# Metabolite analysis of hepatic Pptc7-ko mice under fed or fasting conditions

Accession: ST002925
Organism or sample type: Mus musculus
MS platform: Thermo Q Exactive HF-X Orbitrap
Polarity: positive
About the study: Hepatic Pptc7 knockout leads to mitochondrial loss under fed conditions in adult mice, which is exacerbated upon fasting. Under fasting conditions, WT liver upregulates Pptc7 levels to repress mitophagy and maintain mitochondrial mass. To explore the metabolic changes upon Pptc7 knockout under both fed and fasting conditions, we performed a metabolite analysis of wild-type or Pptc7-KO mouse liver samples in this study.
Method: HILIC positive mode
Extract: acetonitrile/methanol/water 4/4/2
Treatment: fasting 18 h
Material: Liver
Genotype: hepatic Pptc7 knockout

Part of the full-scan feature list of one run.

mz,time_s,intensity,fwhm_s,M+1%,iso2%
144.138,619,3.5e5,4,-,-
180.102,619,3.5e5,5,-,-
218.138,619,3.3e5,12,-,-
105.043,619,2.8e6,7,-,-
388.232,619,2.2e6,5,22,-
664.115,619,1.9e6,4,27,-
359.203,619,1.3e6,4,-,-
161.092,619,1.2e6,4,-,-
710.095,619,7.3e5,4,29,-
230.247,619,6.4e5,11,-,-
371.113,619,5.8e5,5,-,-
382.170,619,5.6e5,5,-,-
234.087,619,5.0e5,3,-,-
240.084,619,4.7e5,3,-,-
260.149,619,4.5e5,4,-,-
84.045,619,4.5e5,4,-,-
289.079,619,3.9e5,4,-,-
232.154,619,3.6e5,10,-,-
164.092,619,3.5e5,5,-,-
708.510,619,3.3e5,13,-,-
247.093,619,3.2e5,4,-,-
74.061,620,3.4e6,5,4,-
140.068,620,2.8e6,5,-,-
88.076,620,2.6e6,13,-,-
185.959,620,2.5e6,2,-,-
340.175,620,2.1e6,5,21,-
211.012,620,2.0e6,2,-,-
316.982,620,1.4e6,3,-,-
156.042,620,1.0e6,3,-,-
332.955,620,8.3e5,3,-,-
201.933,620,6.9e5,2,-,-
246.144,620,6.7e5,4,-,-
479.952,620,6.6e5,3,-,-
101.071,620,6.4e5,12,-,-
187.071,620,4.4e5,3,-,-
138.055,620,4.3e5,7,-,-
141.066,620,3.4e5,8,-,-
838.163,621,2.0e6,3,36,-
257.124,621,1.0e6,4,14,-
277.082,621,4.4e5,3,-,-
342.190,621,4.0e6,8,22,-
138.058,621,8.5e5,8,-,-
386.217,621,5.9e5,6,-,-
107.090,621,5.5e5,13,-,-
164.029,621,3.9e5,7,-,-
120.048,621,3.8e5,8,-,-
120.081,621,3.7e5,13,-,-
224.128,621,3.7e5,5,-,-
245.074,621,3.6e5,2,-,-
721.506,622,1.2e6,12,50,16
766.516,622,1.0e6,4,51,22
145.097,622,5.4e5,5,-,-
685.434,622,3.4e5,10,49,-
255.097,622,3.8e6,6,14,-
310.056,622,7.7e5,5,-,-
367.143,623,1.6e6,5,15,-
246.079,623,5.0e5,5,-,-
134.019,623,4.4e5,4,-,-
394.127,623,3.3e5,4,-,-
276.126,624,1.0e6,4,-,-
190.118,624,8.3e5,5,-,-
126.103,624,7.6e5,8,-,-
162.112,624,1.5e6,7,9,-
211.012,624,1.1e6,3,-,-
316.982,624,1.0e6,4,-,-
184.027,624,3.8e5,4,-,-
795.523,626,4.9e5,3,-,-
348.089,626,4.7e5,7,-,-
270.064,626,3.1e6,7,-,-
288.074,626,2.7e6,7,-,-
326.107,626,1.8e6,5,13,-
290.086,626,1.7e6,4,-,-
322.106,626,1.7e6,5,13,-
176.040,626,1.1e6,6,-,-
419.143,626,9.0e5,4,-,-
190.129,626,8.8e5,6,-,-
307.109,626,5.3e5,5,-,-
131.996,626,5.3e5,9,-,-
457.111,626,4.5e5,3,-,-
177.074,627,1.3e6,5,-,-
780.549,627,1.2e6,2,-,-
115.050,627,6.8e5,7,-,-
308.098,627,5.6e5,4,-,-
155.056,627,5.1e5,4,-,-
131.306,627,4.4e5,5,-,-
432.161,627,3.4e5,3,-,-
170.032,627,3.7e6,5,-,-
132.449,627,2.8e6,6,-,-
131.706,627,2.8e6,4,-,-
416.197,627,1.5e6,4,-,-
547.266,627,6.6e5,2,-,-
72.056,627,5.5e5,4,-,-
824.145,627,3.8e5,3,-,-
525.284,628,2.3e6,3,17,-
264.142,628,1.2e6,5,-,-
248.112,628,7.9e5,4,-,-
195.085,628,7.1e5,5,-,-
87.079,628,6.2e5,7,-,-
678.335,628,5.9e5,2,-,-
271.071,628,5.7e5,5,-,-
809.404,628,4.6e5,2,-,-
172.030,628,4.0e5,4,-,-
216.584,628,3.6e5,3,-,-
253.060,628,3.5e5,5,-,-
292.175,628,1.8e6,8,16,-
230.044,628,4.5e5,5,-,-
398.206,629,5.6e5,3,-,-
148.079,630,3.2e6,9,-,-
169.986,630,2.4e6,3,-,-
131.980,630,1.3e6,7,-,-
210.054,630,9.4e5,9,-,-
794.522,630,8.3e5,9,-,-
270.094,630,5.4e5,4,-,-
796.525,630,4.3e5,7,-,-
245.135,630,3.5e5,5,-,-
176.128,631,1.5e6,6,8,-
332.206,631,8.9e5,6,-,-
204.159,631,7.0e5,5,-,-
278.142,631,6.4e5,4,-,-
470.047,631,3.5e5,4,-,-
131.082,632,1.3e6,5,-,-
143.081,632,6.4e5,10,-,-
406.071,632,3.5e5,5,-,-
234.035,632,3.4e5,4,-,-
384.089,632,1.7e6,4,19,10
217.118,632,9.5e5,4,-,-
721.506,633,7.8e5,11,54,-
79.990,633,5.6e5,5,-,-
190.071,633,5.3e5,4,-,-
88.076,634,2.9e6,11,-,-
169.986,634,2.6e6,2,-,-
212.053,634,2.0e6,4,6,-
226.068,634,1.7e6,4,-,-
100.087,634,1.6e6,16,5,-
105.111,634,1.3e6,10,-,-
191.102,634,8.1e5,4,-,-
256.048,634,4.4e5,4,-,-
69.045,634,4.1e5,6,-,-
297.105,634,3.6e5,3,-,-
316.982,634,3.5e5,5,-,-
473.264,634,3.4e5,10,-,-
330.190,634,2.6e6,7,21,-
227.125,634,2.0e6,9,-,-
259.085,634,8.8e5,6,-,-
255.097,634,8.6e5,5,-,-
174.112,634,8.5e5,5,-,-
138.058,634,7.4e5,8,-,-
361.204,634,5.8e5,6,-,-
168.113,634,4.5e5,5,-,-
685.434,634,4.3e5,8,-,-
251.069,635,4.3e6,4,-,-
268.051,635,4.0e6,4,9,10
411.162,635,1.5e6,3,21,-
479.150,635,1.5e6,3,24,-
228.098,635,1.2e6,5,11,-
198.069,635,1.1e6,5,-,-
199.101,635,1.1e6,5,-,-
832.114,635,9.9e5,3,29,-
283.083,635,8.9e5,3,-,-
497.140,635,6.7e5,3,-,-
328.175,635,4.4e5,10,-,-
384.114,635,4.2e5,4,-,-
220.105,635,4.1e5,3,-,-
102.066,635,3.7e5,5,-,-
361.165,635,3.2e6,4,18,-
184.090,635,2.7e6,5,10,-
233.113,635,2.5e6,5,11,-
246.090,635,1.3e6,5,-,-
228.080,635,1.1e6,4,-,-
243.091,635,6.9e5,4,-,-
215.096,635,6.3e5,5,-,-
227.114,635,6.0e5,5,-,-
517.189,635,5.3e5,3,-,-
688.272,635,5.1e5,3,-,-
201.117,635,5.0e5,6,-,-
398.094,635,4.4e5,3,-,-
206.085,635,4.1e5,3,-,-
178.041,635,3.9e5,2,-,-
174.031,635,3.7e5,3,-,-
104.082,635,3.4e5,4,-,-
272.124,636,3.7e6,5,11,-
360.201,636,3.6e6,5,-,-
229.088,636,2.4e6,4,17,-
231.093,636,2.2e6,4,-,-
379.121,636,1.9e6,3,15,-
381.137,636,1.3e6,3,-,-
541.205,636,1.2e6,2,-,-
267.133,636,1.0e6,7,18,-
303.111,636,1.0e6,4,-,-
347.149,636,6.7e5,3,-,-
159.076,636,6.4e5,5,-,-
277.096,636,6.4e5,5,-,-
229.129,636,6.2e5,5,-,-
305.127,636,5.7e5,3,-,-
334.098,636,5.3e5,4,-,-
262.111,636,5.0e5,5,-,-
473.163,636,4.9e5,3,-,-
310.115,636,4.6e5,3,-,-
230.322,636,4.3e5,3,-,-
420.107,636,4.2e5,4,-,-
413.178,636,3.8e5,3,-,-
322.186,636,3.6e5,5,-,-
385.171,636,3.4e5,5,-,-
169.986,636,2.1e6,4,-,-
349.099,636,1.6e6,4,13,-
154.134,636,1.3e6,5,11,-
232.117,636,1.1e6,4,-,-
789.166,636,1.0e6,4,37,-
328.090,636,9.4e5,4,-,-
519.223,636,5.7e5,4,-,-
277.082,636,5.4e5,3,-,-
212.103,636,4.9e5,6,-,-
171.095,636,4.0e5,9,-,-
113.108,636,3.4e5,9,-,-
136.062,637,2.2e6,7,6,-
245.083,637,1.2e6,6,-,-
151.053,637,9.3e5,4,-,-
100.076,637,6.3e5,8,-,-
114.091,637,4.2e5,8,-,-
291.098,637,4.1e5,4,-,-
274.110,638,3.2e6,5,13,5
269.116,638,2.9e6,4,10,-
582.060,638,2.6e6,4,18,8
92.017,638,1.3e6,4,-,-
301.096,638,8.8e5,4,-,-
849.205,638,6.4e5,4,36,-
180.088,638,5.8e5,4,-,-
192.123,638,3.9e5,6,-,-
111.027,638,3.6e5,3,-,-
164.092,638,3.6e5,4,-,-
267.095,638,3.5e5,4,-,-
175.107,638,3.4e5,9,-,-
345.187,638,3.3e5,4,-,-
161.092,638,2.3e6,4,6,-
227.102,638,2.1e6,4,13,-
215.102,638,1.7e6,4,11,-
562.093,638,1.6e6,5,24,-
157.061,638,1.3e6,9,-,-
348.070,638,1.1e6,4,-,-
349.117,638,9.4e5,6,19,-
368.111,638,8.0e5,3,-,-
304.175,638,8.0e5,5,23,-
273.108,638,7.3e5,4,-,-
188.004,638,5.0e5,4,-,-
460.269,638,3.8e5,5,-,-
146.081,638,3.5e5,11,-,-
130.098,638,3.4e5,7,-,-
309.128,639,1.8e6,4,11,-
897.215,639,1.2e6,2,29,-
717.108,639,8.9e5,3,-,-
247.093,639,8.0e5,4,-,-
393.168,639,7.3e5,5,-,-
174.087,639,6.2e5,5,-,-
277.139,639,5.1e5,2,-,-
708.510,639,5.1e5,4,54,-
318.166,639,4.9e5,4,-,-
115.050,639,4.8e5,4,-,-
652.052,639,3.8e5,2,-,-
919.195,639,3.5e5,2,-,-
630.070,639,3.1e6,3,18,-
144.065,639,2.5e6,5,-,-
405.009,639,2.3e6,3,-,-
362.217,639,2.0e6,5,-,-
96.045,639,1.1e6,4,-,-
126.055,639,9.5e5,5,-,-
168.065,639,8.5e5,4,-,-
422.035,639,7.6e5,3,-,-
344.091,639,7.4e5,4,-,-
358.185,639,6.1e5,6,-,-
303.137,639,5.0e5,8,-,-
234.170,639,4.3e5,10,-,-
426.991,639,4.2e5,3,-,-
97.029,639,3.9e5,3,-,-
166.053,640,1.3e6,10,-,-
937.154,640,1.1e6,3,23,-
625.114,640,8.9e5,3,-,-
386.068,640,6.7e5,6,-,-
854.157,640,5.1e5,3,-,-
867.161,640,5.1e5,2,-,-
288.192,640,4.4e5,5,-,-
535.163,640,4.3e5,2,-,-
98.060,640,3.8e5,5,-,-
190.126,641,5.2e5,5,-,-
148.060,641,3.5e5,6,-,-
754.157,641,1.7e6,4,32,-
306.075,641,9.4e5,6,-,-
712.091,641,3.3e5,2,-,-
100.022,642,2.8e6,5,-,-
76.022,642,1.1e6,5,-,-
177.032,642,6.4e5,5,-,-
311.098,642,4.7e5,5,-,-
162.022,642,2.1e6,5,-,-
147.514,642,1.0e6,2,-,-
146.640,642,1.0e6,5,-,-
142.032,642,8.0e5,5,-,-
306.770,642,7.0e5,4,-,-
309.419,642,6.5e5,3,-,-
290.080,642,6.1e5,6,-,-
130.414,642,4.9e5,6,-,-
129.687,642,4.8e5,6,-,-
116.017,642,4.5e5,5,-,-
80.050,643,1.1e6,6,-,-
245.059,643,8.3e5,6,-,-
112.039,643,4.2e5,6,-,-
85.042,643,3.3e5,5,-,-
233.059,643,3.4e6,6,10,-
102.055,643,3.1e6,6,-,-
346.046,643,1.9e6,7,-,-
125.071,643,1.4e6,6,-,-
131.047,643,1.3e6,5,-,-
637.156,643,1.2e6,5,-,-
291.064,643,1.2e6,6,-,-
85.029,643,7.3e5,9,-,-
226.049,643,3.7e5,5,-,-
348.044,643,3.3e5,5,-,-
203.139,644,1.5e6,6,-,-
613.158,644,7.9e5,4,-,-
653.121,644,5.2e5,5,-,-
340.080,644,4.3e5,6,-,-
492.107,644,4.2e5,5,-,-
107.061,644,4.0e5,8,-,-
790.103,645,1.7e6,4,27,-
659.138,645,7.2e5,4,-,-
202.071,645,6.5e5,4,-,-
334.185,645,4.8e5,4,-,-
225.053,645,4.8e5,4,-,-
105.043,645,3.8e6,2,-,-
169.058,645,3.6e6,4,-,-
147.192,645,2.0e6,2,-,-
146.959,645,1.8e6,6,-,-
140.068,645,1.1e6,4,-,-
191.040,645,1.1e6,5,-,-
352.054,645,1.1e6,4,-,-
809.522,645,9.0e5,4,58,-
374.036,645,8.9e5,2,-,-
242.063,645,8.2e5,3,-,-
156.042,645,5.1e5,2,-,-
230.113,645,4.7e5,5,-,-
162.112,646,2.0e6,5,-,-
275.160,646,2.0e6,4,13,-
124.087,646,1.9e6,3,-,-
205.082,646,1.5e6,3,-,-
173.092,646,4.1e5,8,-,-
145.061,646,3.9e5,3,-,-
190.118,646,9.8e5,4,-,-
255.064,646,6.3e5,4,-,-
133.074,647,1.6e6,4,-,-
225.207,647,8.9e5,19,-,-
292.175,647,8.7e5,7,24,-
241.048,647,4.3e5,5,-,-
113.108,647,4.0e5,27,-,-
104.071,648,2.8e6,2,-,-
88.076,648,2.5e6,2,-,-
100.087,648,2.5e6,5,6,-
261.126,648,1.3e6,11,-,-
144.982,648,1.2e6,3,-,-
150.095,648,9.2e5,13,-,-
104.993,648,6.9e5,5,-,-
708.511,648,4.9e5,4,-,-
473.264,648,4.7e5,6,-,-
620.099,648,4.6e5,3,-,-
370.097,648,4.4e5,3,-,-
794.520,648,3.2e5,3,60,-
233.113,648,2.0e6,6,11,-
74.097,648,1.9e6,7,5,-
124.087,648,1.7e6,2,-,-
381.159,648,1.6e6,7,17,-
348.201,648,1.3e6,5,-,-
227.125,648,1.0e6,7,-,-
721.506,648,9.4e5,5,55,-
260.095,648,6.2e5,7,-,-
90.092,648,6.2e5,29,-,-
146.981,648,5.3e5,6,-,-
130.159,648,4.6e5,15,-,-
136.048,648,4.3e5,5,-,-
167.048,648,4.0e5,7,-,-
177.039,648,3.7e5,4,-,-
115.123,648,3.4e5,8,-,-
147.089,649,1.7e6,4,-,-
218.113,649,1.2e6,4,-,-
128.082,649,1.0e6,5,-,-
224.069,649,3.8e5,2,-,-
130.061,649,2.2e6,3,-,-
86.060,649,1.8e6,5,-,-
396.168,649,1.4e6,5,18,-
261.101,649,3.6e5,6,-,-
319.150,650,2.2e6,2,-,-
380.154,650,2.0e6,6,-,-
292.121,650,8.3e5,6,-,-
318.559,650,6.3e5,5,-,-
87.044,650,4.4e5,5,-,-
244.075,650,3.8e5,3,-,-
317.817,650,3.5e5,5,-,-
347.156,650,2.1e6,3,14,-
148.502,650,7.5e5,2,-,-
147.620,650,6.9e5,2,-,-
611.025,650,6.6e5,5,25,-
394.152,650,6.0e5,8,-,-
163.071,650,5.3e5,4,-,-
576.073,650,4.4e5,7,-,-
